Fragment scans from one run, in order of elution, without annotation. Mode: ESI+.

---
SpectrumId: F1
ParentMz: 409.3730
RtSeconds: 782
mz_values: [223.0695,225.1018,239.0987,243.0922,249.1350,265.1574,267.1293,268.1133,281.1087,282.0806,284.1342,285.1412,307.1696,321.1713,365.2854,390.2358,391.2623,392.2354]
intensity_values: [9,9,13,9,10,17,92,21,19,11,31,49,16,14,16,10,100,22]

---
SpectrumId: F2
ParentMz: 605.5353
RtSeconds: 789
mz_values: [249.0052,267.0106,322.4005,323.0761,337.2455,377.2585,378.2994,379.2420,380.2766,503.2064,505.3832,519.1157,568.4786,569.2795,587.2638]
intensity_values: [12,6,2,3,3,20,7,100,23,3,2,3,8,3,5]

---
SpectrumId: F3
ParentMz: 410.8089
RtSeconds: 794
mz_values: [125.1444,173.0967,175.1052,191.1078,213.0903,215.1336,231.1290,249.1163,265.1332,267.1309,268.0864,269.1010,321.1798,323.2093,391.2820,392.2683,393.2852,394.2798]
intensity_values: [10,7,7,24,6,11,6,8,9,15,4,3,5,5,9,3,100,32]

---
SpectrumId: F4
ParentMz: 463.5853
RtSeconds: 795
mz_values: [249.0062,251.1059,355.1849,356.1354,363.2530,445.3283,446.1656,447.3181]
intensity_values: [18,3,100,23,4,3,2,3]

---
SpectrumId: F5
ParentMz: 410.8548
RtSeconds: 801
mz_values: [173.0350,191.0595,213.1242,215.0966,239.1734,249.1321,265.0717,267.1235,283.1753,285.1665,287.1351,321.1566,323.1951,365.2533,391.2766,392.3131,393.2771,394.2666]
intensity_values: [7,14,7,8,6,12,10,16,7,10,10,8,6,6,23,9,100,15]

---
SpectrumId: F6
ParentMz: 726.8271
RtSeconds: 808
mz_values: [240.1058,241.1373,292.2762,300.1895,343.2272,344.3821,365.2996,393.2223,394.2544,470.3481,471.3827,567.2101,567.4030,643.3112,651.2719,691.6036,708.5484,709.4647]
intensity_values: [13,14,15,13,8,10,15,16,14,100,34,8,9,23,10,8,77,37]

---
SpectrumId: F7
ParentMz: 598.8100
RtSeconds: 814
mz_values: [190.0983,216.0762,326.2378,342.2333,442.2592,442.4636,446.3515,447.2925,458.3510,459.4106,460.3665,472.2933,473.4368,540.4337,541.4053,550.4749,555.3873,556.3545]
intensity_values: [5,20,5,7,6,5,12,6,100,39,10,4,6,4,6,5,7,7]

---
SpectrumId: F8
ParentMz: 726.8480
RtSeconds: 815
mz_values: [239.1223,241.0914,292.1915,365.2288,393.3799,429.2450,447.4130,470.3255,471.3769,548.4482,643.2773,692.5139,706.5348,707.4687,708.5255,709.2402,709.4536,709.6966]
intensity_values: [13,21,13,21,17,12,17,100,19,13,60,12,21,25,64,29,22,21]

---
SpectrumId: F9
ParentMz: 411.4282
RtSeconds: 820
mz_values: [173.1259,191.1319,229.1510,239.1817,245.1262,267.1340,269.1847,285.1459,286.1426,287.1882,309.2183,315.2188,341.2105,353.2385,354.2136,375.2906,391.2430,393.2825]
intensity_values: [25,22,19,18,20,50,54,51,22,66,19,36,38,100,25,34,23,81]

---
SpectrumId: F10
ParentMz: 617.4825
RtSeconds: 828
mz_values: [240.0843,251.0755,277.0745,336.0289,358.1820,373.3064,375.2440,389.2666,393.2531,475.1491,505.1740,557.3686,572.2822,573.2966,598.3822,599.5461,600.2499,601.3596]
intensity_values: [25,32,20,41,30,24,100,21,25,25,27,37,21,37,24,32,23,59]

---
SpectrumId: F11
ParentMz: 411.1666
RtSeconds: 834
mz_values: [171.1229,189.1486,239.1120,249.1641,251.1634,259.1910,267.1753,269.1511,285.1591,287.1459,323.1710,353.2482,375.2719,376.2926,381.2820,391.2587,392.2432,393.2836]
intensity_values: [21,21,19,29,33,21,38,63,46,26,18,32,51,17,20,43,26,100]

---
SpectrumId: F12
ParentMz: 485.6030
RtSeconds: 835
mz_values: [197.0974,228.1779,255.0732,256.0923,271.0595,315.0967,405.2726,407.1959,439.2406,441.2458,451.1162,452.8506,464.8135,466.3670,467.3806,468.3746,469.1949,469.7761]
intensity_values: [14,15,24,36,13,27,25,20,16,15,19,19,29,18,100,72,19,18]

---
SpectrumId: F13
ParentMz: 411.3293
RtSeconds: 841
mz_values: [231.1436,243.1863,251.1314,267.1985,269.2277,281.1516,284.1426,285.1647,286.1403,287.1398,288.1830,341.2427,353.2715,367.2376,391.2216,392.2581,393.2846,394.2941]
intensity_values: [22,14,13,21,18,12,12,52,14,78,13,21,22,14,23,18,100,31]

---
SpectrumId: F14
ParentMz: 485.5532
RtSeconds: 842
mz_values: [256.0782,263.1393,269.8053,304.2889,311.0747,315.2038,371.2311,399.2260,407.2509,425.2301,439.1745,440.2474,441.3187,457.2940,466.3022,467.3200,468.2651,469.2741]
intensity_values: [25,34,26,33,28,30,25,37,33,51,26,38,70,37,100,89,52,58]

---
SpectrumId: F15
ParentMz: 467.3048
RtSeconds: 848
mz_values: [197.0767,313.2132,326.1338,375.0601,378.0220,379.6790,381.1982,396.9909,409.2946,421.3120,434.4388,435.2930,436.3048,438.1594,447.2431,448.4022,449.4606,451.2335]
intensity_values: [27,61,18,19,16,17,26,21,22,33,27,73,31,20,100,45,37,35]

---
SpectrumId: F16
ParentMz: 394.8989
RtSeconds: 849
mz_values: [227.1335,249.1217,251.1560,267.1487,268.1212,269.1007,270.1622,291.1654,293.1947,305.2535,307.2113,309.2227,311.2396,323.1961,325.2235,375.2844,376.2823,377.2869]
intensity_values: [10,14,30,34,33,51,16,17,20,16,11,21,30,16,10,100,31,47]

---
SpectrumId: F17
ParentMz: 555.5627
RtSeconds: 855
mz_values: [256.2565,265.2123,282.2787,294.2172,298.2821,299.2707,300.2672,301.3017,343.1971,401.0473,443.2652,502.4538,519.2410,520.4717,521.5269,536.4050,538.5087,539.5055]
intensity_values: [13,6,20,4,58,11,92,14,5,5,4,9,5,51,18,9,100,30]

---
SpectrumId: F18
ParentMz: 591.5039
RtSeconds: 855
mz_values: [249.0278,334.2693,363.3017,364.3100,365.3182,366.3202,433.2468,445.2656,461.2997,489.3116,503.2272,533.2881,534.3481,547.3525,571.3884,572.3481,573.3026,589.3357]
intensity_values: [22,24,38,10,65,11,9,12,12,9,10,100,22,13,11,12,17,11]

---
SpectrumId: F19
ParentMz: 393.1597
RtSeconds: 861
mz_values: [149.0086,167.0009,227.0953,249.1220,251.2089,260.8086,267.1234,268.1246,269.1116,270.1564,278.8392,279.0912,281.1925,305.2033,309.1449,323.2228,375.2797,376.3313]
intensity_values: [96,20,18,20,25,17,32,21,28,22,32,35,19,21,28,19,100,27]

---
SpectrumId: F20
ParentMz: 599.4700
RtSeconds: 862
mz_values: [194.9671,287.0656,371.2242,373.3893,377.2453,439.3300,478.3816,493.0994,553.3876,555.0475,556.1758,569.3969,580.5072,581.2858,581.5081,582.2448,583.2998,597.3656]
intensity_values: [48,52,73,48,49,47,76,46,49,57,79,48,46,100,54,50,47,51]

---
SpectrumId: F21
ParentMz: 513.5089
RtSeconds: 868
mz_values: [265.1154,269.1464,303.2092,304.0531,406.1785,427.2405,437.1153,439.3193,440.2983,452.4595,467.4592,477.3029,477.4933,479.3507,481.2488,482.2406,505.2405,507.9613]
intensity_values: [9,10,9,12,6,6,6,100,45,7,6,6,11,28,14,7,13,9]

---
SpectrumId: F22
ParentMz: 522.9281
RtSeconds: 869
mz_values: [270.3194,271.2856,296.3481,298.3276,299.3403,462.3977,485.3050,491.3851,504.3930]
intensity_values: [84,10,4,100,27,2,3,2,4]

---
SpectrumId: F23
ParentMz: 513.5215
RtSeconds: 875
mz_values: [302.2719,303.0876,315.2361,321.3041,339.1893,388.1982,406.2045,439.3362,440.3051,452.3223,466.2424,468.2794,479.3653,494.2985,495.2062,496.3372,503.8970,511.2692]
intensity_values: [8,8,8,8,13,10,9,48,19,9,8,13,89,25,32,48,9,100]

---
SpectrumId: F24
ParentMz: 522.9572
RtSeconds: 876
mz_values: [255.1634,270.3220,297.1599,298.3204,299.3712,393.2838,394.2746,395.3106,407.2813,409.2019,411.2997,433.3857,465.3224,475.2840,477.2310,503.3192,504.2469,505.2975]
intensity_values: [7,94,8,100,31,10,6,21,7,6,10,6,15,9,7,8,9,14]

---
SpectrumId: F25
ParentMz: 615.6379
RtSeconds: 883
mz_values: [195.0676,195.9659,288.1784,320.3791,331.1489,335.1899,336.2408,347.3031,358.9331,391.1842,499.2840,513.3732,553.3297,557.4050,558.4046,579.3462,596.4495,597.4390]
intensity_values: [26,7,5,3,4,100,22,5,3,6,4,4,4,40,12,4,9,7]

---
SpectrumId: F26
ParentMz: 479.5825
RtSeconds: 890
mz_values: [197.0764,223.7717,239.1028,325.1582,337.1593,367.2382,379.3435,417.1745,423.3265,433.2784,435.1754,435.3645,448.3611,450.3921,451.2820,461.1792,463.1792,463.3745]
intensity_values: [100,16,22,21,14,17,14,14,16,18,18,14,12,12,14,20,39,14]

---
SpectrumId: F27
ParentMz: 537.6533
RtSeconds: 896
mz_values: [197.1042,213.0144,255.1130,256.1931,491.3501,492.4318]
intensity_values: [13,7,100,12,6,2]

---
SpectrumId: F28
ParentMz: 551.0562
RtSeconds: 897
mz_values: [265.0436,295.1158,296.2649,298.3538,299.3549,343.1296,425.1949,465.2527,467.2032,491.3098,505.4009,507.3386,528.6759,532.3613,533.2525,534.2639,535.1539,535.4310]
intensity_values: [4,6,9,100,18,9,18,18,4,11,14,4,4,8,39,17,18,14]

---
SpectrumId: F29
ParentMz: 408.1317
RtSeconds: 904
mz_values: [212.1187,226.1754,240.2065,264.1416,280.0987,281.1451,282.1042,283.2249,325.2029,350.2328,362.2646,363.2453,365.3715,366.3212,380.3497,388.2899,389.2761,391.3278]
intensity_values: [32,54,34,36,86,67,100,33,37,34,42,44,37,49,43,86,53,33]

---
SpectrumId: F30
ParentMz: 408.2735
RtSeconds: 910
mz_values: [226.1597,240.1753,255.1811,268.1488,269.1563,308.1942,322.2620,336.2593,350.2794,351.2685,364.3019,365.2846,366.3069,367.3257,380.2745,381.2418,390.2835,391.3500]
intensity_values: [33,16,7,29,8,7,14,9,100,29,32,10,87,25,39,8,32,11]

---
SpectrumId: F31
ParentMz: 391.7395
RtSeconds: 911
mz_values: [148.9835,171.0163,173.0887,195.0883,213.1466,225.1368,237.1569,239.0607,251.2023,265.0862,266.1539,267.1591,268.1814,279.1015,293.0986,307.1486,321.2286,322.1961]
intensity_values: [31,24,92,14,26,23,14,18,30,100,56,57,16,17,20,44,50,13]

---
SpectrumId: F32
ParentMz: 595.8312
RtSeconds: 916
mz_values: [213.0759,255.1326,256.1851,271.1179,313.1425,314.1534,577.2125]
intensity_values: [3,30,3,17,100,11,2]

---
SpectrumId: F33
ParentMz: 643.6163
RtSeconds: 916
mz_values: [353.2104,354.1928,363.1047,395.2877,397.1945,411.2426,413.2883,431.3576,441.1666,467.2512,485.3594,486.3028,517.2324,569.3716,570.3571,571.3362,599.1368,607.3551]
intensity_values: [4,3,9,4,12,3,9,3,6,4,9,4,3,100,29,5,5,5]

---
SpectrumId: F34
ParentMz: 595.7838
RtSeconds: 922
mz_values: [213.0771,255.1395,256.1127,271.0877,272.1952,273.1213,313.1617,314.1185,315.1735,577.2354]
intensity_values: [2,36,3,18,4,2,100,13,3,6]

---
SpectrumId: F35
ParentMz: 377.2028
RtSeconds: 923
mz_values: [157.0659,183.1337,197.0823,209.0782,211.1519,223.1310,227.1328,249.1025,250.1202,251.1724,252.1572,253.1653,265.1401,283.2432,293.1614,294.1965,297.2326,307.1846]
intensity_values: [12,14,11,9,9,11,13,20,9,55,15,19,10,14,100,21,13,24]

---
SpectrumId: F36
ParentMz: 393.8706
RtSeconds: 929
mz_values: [199.1149,211.1404,213.1139,215.1294,227.2064,241.1531,251.1557,265.1396,267.1897,268.1768,269.1697,270.1613,283.1874,309.1818,323.2352,335.2096,336.2852,375.2539]
intensity_values: [7,8,4,4,4,3,8,4,18,100,36,7,4,4,4,13,5,9]

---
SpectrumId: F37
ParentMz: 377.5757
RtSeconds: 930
mz_values: [155.0499,183.1577,185.0962,197.1423,209.0642,213.1060,225.1994,227.2598,237.1711,251.1474,252.1914,253.1434,283.1985,293.1767,294.1793,297.1862,307.2109,335.2311]
intensity_values: [8,12,10,8,9,14,9,10,10,47,12,36,17,100,19,13,16,9]

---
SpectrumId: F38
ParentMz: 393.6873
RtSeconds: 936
mz_values: [187.0762,199.0824,211.0821,213.1492,215.1408,225.0652,227.0909,249.1299,251.0824,265.1087,267.1035,268.1531,269.1453,270.1243,283.2076,291.2014,335.2090,375.2406]
intensity_values: [5,8,7,3,4,4,7,6,8,4,18,100,43,5,4,5,11,6]

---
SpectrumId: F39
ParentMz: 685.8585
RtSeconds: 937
mz_values: [195.1780,272.9915,403.2406,410.9595,411.3090,423.1465,431.1473,593.4594,599.1816,615.4908,643.2097,644.2817,647.5602,651.4908,666.0847,668.2747,680.0597,683.7545]
intensity_values: [41,24,40,28,18,20,16,56,31,58,100,26,70,28,40,29,70,39]

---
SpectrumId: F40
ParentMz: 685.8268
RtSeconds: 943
mz_values: [243.0731,429.2836,467.1926,537.2017,558.2626,597.2587,599.2507,600.3370,611.2692,612.4736,613.3178,615.3521,643.2440,647.4350,665.2697,666.2649,668.3862,683.3994]
intensity_values: [9,38,11,10,9,13,100,14,17,9,10,19,25,12,12,28,12,54]

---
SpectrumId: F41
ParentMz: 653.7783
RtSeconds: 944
mz_values: [271.1242,313.1877,314.1746,317.2327,329.1505,330.1133,331.2136,371.2246,372.2003,373.1603]
intensity_values: [8,35,4,5,23,4,2,100,14,4]

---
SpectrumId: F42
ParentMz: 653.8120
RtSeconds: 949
mz_values: [196.0764,271.1295,313.1600,314.2581,317.1996,329.1753,371.2269,372.1994,373.2461,573.3154,595.3616,634.4180]
intensity_values: [2,6,25,3,5,16,100,17,3,2,2,2]

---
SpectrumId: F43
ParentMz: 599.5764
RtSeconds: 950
mz_values: [284.1919,317.1774,349.1263,371.3271,390.9950,393.1958,412.2026,449.1819,459.3420,471.3611,498.2794,516.2284,545.3135,555.1125,555.3203,580.3008,595.3379,597.3593]
intensity_values: [11,54,100,8,9,9,10,11,20,14,14,10,10,23,26,15,12,13]

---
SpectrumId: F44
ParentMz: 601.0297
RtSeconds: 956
mz_values: [249.1238,349.1725,350.2050,375.2653,393.2741,459.3729,460.2863,471.3217,545.4155,599.2756]
intensity_values: [3,71,8,6,5,6,2,5,4,100]

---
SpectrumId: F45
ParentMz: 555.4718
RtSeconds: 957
mz_values: [222.0920,313.1833,327.1718,371.1718,374.9370,408.0321,443.1373,449.2246,467.2354,493.2395,511.2800,515.2092,519.3783,528.3918,536.5035,537.1995,538.3715,539.3361]
intensity_values: [14,22,32,18,14,21,15,19,20,25,100,14,14,14,41,24,15,20]

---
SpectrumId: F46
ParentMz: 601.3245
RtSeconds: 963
mz_values: [312.1156,313.0844,348.3301,349.1523,350.1339,375.3350,393.2641,433.4282,459.3809,471.3535,514.1473,537.3069,545.3903,556.1920,559.2281,563.1782,564.2244,599.2466]
intensity_values: [5,5,3,68,12,3,4,4,13,3,4,6,5,3,7,4,6,100]

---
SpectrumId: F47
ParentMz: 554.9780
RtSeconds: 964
mz_values: [187.0533,273.1168,288.2336,313.1379,314.1169,315.1845,320.0940,327.1833,407.8410,423.2203,453.4292,461.4253,499.1030,511.2240,517.1967,519.3511,520.4230,537.3810]
intensity_values: [4,5,6,100,17,7,7,5,6,4,5,7,5,15,6,34,14,5]

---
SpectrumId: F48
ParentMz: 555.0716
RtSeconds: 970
mz_values: [237.1255,273.1016,313.2041,461.3792,462.3733,511.2204,519.3956,520.3762,521.3361,551.3200]
intensity_values: [3,2,3,20,3,5,100,27,5,2]

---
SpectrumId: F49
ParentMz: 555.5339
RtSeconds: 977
mz_values: [237.0501,273.0249,327.1395,342.1390,385.0957,412.1920,449.2098,461.3794,462.3590,463.3636,467.2112,511.2393,519.3859,520.3942,521.3743,523.3555,536.2910,537.2776]
intensity_values: [2,5,2,2,3,3,2,25,6,3,3,6,100,36,9,2,4,3]

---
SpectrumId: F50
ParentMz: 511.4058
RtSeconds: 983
mz_values: [256.1407,283.0450,283.2353,301.0204,327.1616,379.1075,423.1945,449.2130,455.2373,456.3499,465.2544,466.3593,467.2343,468.1719,469.4067,493.2850,494.4256,495.2812]
intensity_values: [27,100,28,28,79,46,32,34,68,27,28,26,82,30,35,81,31,42]

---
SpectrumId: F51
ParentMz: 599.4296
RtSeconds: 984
mz_values: [255.0186,271.0957,313.1881,314.1115,323.2612,361.1549,371.1662,395.1722,397.2390,413.1815,433.3001,467.1364,511.1594,537.2727,555.2623,557.2899,580.4703,597.4074]
intensity_values: [14,18,100,16,12,14,8,9,22,20,26,10,10,11,42,9,9,42]

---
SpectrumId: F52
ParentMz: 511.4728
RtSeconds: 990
mz_values: [259.0219,283.1978,285.0941,303.0133,327.1268,343.1339,391.3352,393.1020,448.2093,451.1079,464.5257,465.3743,466.0066,467.1927,481.2718,492.3659,493.3578,495.3289]
intensity_values: [20,100,22,18,35,18,22,19,19,23,28,69,25,97,27,32,60,58]

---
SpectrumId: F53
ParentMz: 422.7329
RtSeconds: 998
mz_values: [134.1179,135.1113,148.1312,195.0542,210.0224,238.2431,252.0632,274.2056,296.2833,322.2067,335.2610,336.2267,337.2189,338.2171,350.2529,351.1541,377.3187,392.2708]
intensity_values: [66,8,24,4,3,4,3,3,12,9,3,100,53,16,11,3,10,3]

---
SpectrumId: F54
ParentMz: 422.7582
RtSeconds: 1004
mz_values: [120.1416,134.0810,135.0728,148.1033,170.1573,296.1946,322.2192,323.1987,336.2647,337.2671,338.2681,350.2675,351.2803]
intensity_values: [2,41,3,11,2,10,7,2,100,42,6,8,5]

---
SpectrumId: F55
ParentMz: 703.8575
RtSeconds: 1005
mz_values: [232.0603,313.2891,339.3714,350.1403,351.1577,364.1829,365.2251,419.1677,477.2523,555.2153,569.3467,570.3557,577.2386,591.3268,643.4021,644.2784,685.4662,701.5297]
intensity_values: [51,12,12,100,26,62,20,17,29,48,55,16,85,29,24,23,18,20]

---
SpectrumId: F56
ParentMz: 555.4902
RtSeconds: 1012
mz_values: [298.3362,327.1324,343.1138,354.4280,361.1054,371.1845,408.0443,423.1025,467.2178,483.2954,495.2407,499.2563,511.1836,513.2405,535.4666,537.2446,539.2755,553.4275]
intensity_values: [22,38,30,16,27,34,39,20,54,27,21,23,100,15,16,35,58,24]

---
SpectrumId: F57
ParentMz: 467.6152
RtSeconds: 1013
mz_values: [177.0672,239.1066,259.0518,273.0738,283.1289,339.1144,355.0755,366.2624,409.2841,421.2479,422.2012,423.1315,424.2638,448.3370,449.1223,449.4639,451.2688,452.1769]
intensity_values: [19,100,35,17,31,23,21,17,23,62,29,46,17,21,19,23,65,25]

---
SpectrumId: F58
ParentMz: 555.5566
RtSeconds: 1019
mz_values: [297.1966,313.0930,327.1599,328.2067,347.0217,379.0675,408.0082,409.0034,415.0796,509.2673,511.2225,513.1674,514.3655,519.1951,535.8031,537.2224,539.3005,553.3063]
intensity_values: [25,16,52,22,15,18,68,15,15,36,100,15,19,17,16,27,42,18]

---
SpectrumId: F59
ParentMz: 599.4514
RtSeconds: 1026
mz_values: [237.0849,349.1782,405.2107,431.1019,432.1308,467.1397,493.1471,509.8032,511.2675,528.2095,537.1295,537.3091,538.1974,555.2491,556.2717,565.4008,583.2349,597.5220]
intensity_values: [17,16,14,44,13,32,12,16,15,12,18,12,18,100,13,57,12,16]

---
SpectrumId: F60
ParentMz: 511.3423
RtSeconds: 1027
mz_values: [160.0220,283.0863,284.1392,303.2610,315.2194,327.1501,361.1063,423.0700,442.0446,465.3497,466.2229,467.1823,468.1518,493.1498,494.3813,495.1261,495.3737,495.9316]
intensity_values: [17,50,37,18,24,57,19,19,21,91,29,100,20,35,33,35,19,18]

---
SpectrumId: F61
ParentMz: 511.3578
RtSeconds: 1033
mz_values: [177.1114,195.1011,243.1452,283.1354,303.0649,327.1589,361.1403,385.3297,453.1534,465.2586,467.2747,468.1794,468.4692,492.2528,493.2762,494.5527,495.2961,507.2808]
intensity_values: [17,19,12,74,28,44,14,12,12,29,100,13,12,14,27,16,52,22]

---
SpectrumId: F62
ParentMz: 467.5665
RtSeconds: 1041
mz_values: [233.7409,239.0866,259.0980,283.1351,284.1254,338.1108,341.2204,355.0892,366.1941,409.3203,420.2417,421.4296,422.2979,423.2544,434.2939,449.1979,450.3172,451.1899]
intensity_values: [30,100,42,98,34,35,33,54,33,37,31,88,36,77,34,58,39,58]

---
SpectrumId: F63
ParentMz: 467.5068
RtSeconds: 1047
mz_values: [149.1668,171.0912,239.1206,241.0185,283.1040,311.0074,355.0320,362.1410,409.3201,420.9019,421.3257,423.1230,434.1040,435.2998,448.3449,449.2778,450.4214,451.2649]
intensity_values: [28,22,75,25,100,22,67,23,30,23,47,62,23,26,47,28,28,47]

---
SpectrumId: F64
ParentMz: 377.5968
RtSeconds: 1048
mz_values: [183.1235,185.1541,197.0947,209.1364,211.1783,213.1033,227.1490,237.1403,251.1562,252.1688,253.1733,269.2072,283.2016,293.1875,294.1905,297.2225,307.2158,335.2338]
intensity_values: [6,6,7,7,7,9,8,10,38,8,18,8,16,100,21,16,22,6]

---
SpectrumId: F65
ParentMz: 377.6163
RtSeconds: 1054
mz_values: [157.0981,183.1035,185.0687,197.2066,209.0989,213.1147,225.0764,227.1452,237.1336,251.1544,252.1544,253.1555,283.2485,293.1895,294.1544,297.1998,307.2019,335.2397]
intensity_values: [7,8,6,6,6,8,6,6,7,44,13,21,19,100,20,9,20,6]

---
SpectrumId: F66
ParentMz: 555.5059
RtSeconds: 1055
mz_values: [265.2359,349.2106,406.0850,407.9739,450.2324,467.0529,483.4520,493.3452,511.1674,512.1599,513.1702,521.4219,536.2507,537.2416,538.3173,538.7069,539.3444,540.2941]
intensity_values: [19,15,16,62,31,20,18,45,100,19,29,51,16,22,32,39,44,24]

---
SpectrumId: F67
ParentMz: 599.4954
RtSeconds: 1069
mz_values: [241.2015,263.0612,273.0081,349.1157,415.3595,481.1789,506.4906,512.2114,527.4066,555.1666,570.4593,580.2178,580.5172,581.3864,581.5739,582.3425,588.2104,589.1155]
intensity_values: [15,13,16,13,13,12,12,18,16,74,15,33,100,55,19,15,19,15]

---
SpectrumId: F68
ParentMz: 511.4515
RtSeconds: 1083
mz_values: [327.1058,413.4106,420.3019,461.2109,465.2943,467.1996,468.2542,485.5169,487.8320,488.5585,489.8563,491.3191,491.8416,494.9826,495.3702,498.5042,503.0535,508.4879]
intensity_values: [42,47,71,53,47,100,36,34,39,43,98,51,63,44,37,35,39,40]

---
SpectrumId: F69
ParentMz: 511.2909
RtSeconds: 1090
mz_values: [296.2092,325.1362,327.1277,357.1577,361.1019,377.3246,396.6713,418.1456,461.8349,465.8897,467.2377,469.0194,489.6612,490.7023,493.3767,494.2644,494.6822,508.7668]
intensity_values: [44,45,100,51,51,64,66,49,54,42,91,77,72,54,99,47,43,51]

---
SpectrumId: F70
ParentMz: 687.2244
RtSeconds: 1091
mz_values: [269.9498,357.0911,429.0144,430.0158,431.0491,431.9719,587.5017,589.4928,623.7554,642.1852,642.4403,644.8996,650.4840,667.5312,668.5362,669.3550,669.6204,685.3358]
intensity_values: [16,26,90,96,87,14,13,15,15,16,16,17,13,34,100,19,23,15]

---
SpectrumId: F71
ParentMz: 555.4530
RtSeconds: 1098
mz_values: [327.0538,371.1586,423.2203,449.2672,455.1753,467.2213,472.0218,492.4518,493.2545,511.1755,513.0768,534.6197,536.0118,537.0160,537.2526,538.2994,540.9366,542.2089]
intensity_values: [18,33,23,18,23,18,19,19,25,100,22,36,29,20,25,27,18,19]

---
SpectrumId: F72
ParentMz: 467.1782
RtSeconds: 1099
mz_values: [133.0856,283.1156,355.0994,423.0822,443.2399,445.9120,446.4377,447.1942,449.2911,462.1671,462.4981,462.6831,462.8237,463.1688,463.8422,464.1948,464.7717,465.2361]
intensity_values: [50,73,44,62,53,46,44,60,60,65,76,59,48,62,54,56,100,56]

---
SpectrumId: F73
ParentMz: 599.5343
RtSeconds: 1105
mz_values: [260.9906,382.1414,405.1970,494.3596,499.0941,499.3090,511.2570,512.2032,546.5539,555.2468,571.9934,574.5229,576.5231,577.5870,580.5422,581.2440,581.5462,590.1783]
intensity_values: [16,27,28,32,18,16,73,36,35,100,25,18,20,26,70,15,23,19]

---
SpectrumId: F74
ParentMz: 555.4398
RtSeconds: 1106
mz_values: [222.0409,405.1093,427.1684,451.1450,455.0753,456.1423,492.6889,493.2077,511.2609,512.2805,514.0276,516.4607,526.8007,530.9867,531.5914,533.5830,539.3162,540.7732]
intensity_values: [17,16,15,20,21,20,17,40,100,27,16,20,33,23,16,25,16,20]

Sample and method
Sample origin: Fungi
Mass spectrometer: amaZon X
Preparation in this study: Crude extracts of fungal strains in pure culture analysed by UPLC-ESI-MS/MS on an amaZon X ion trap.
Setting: root endosphere isolate
Method: UPLC-ESI-MS/MS, amaZon X
Material: crude extract of pure fungal culture
Dataset: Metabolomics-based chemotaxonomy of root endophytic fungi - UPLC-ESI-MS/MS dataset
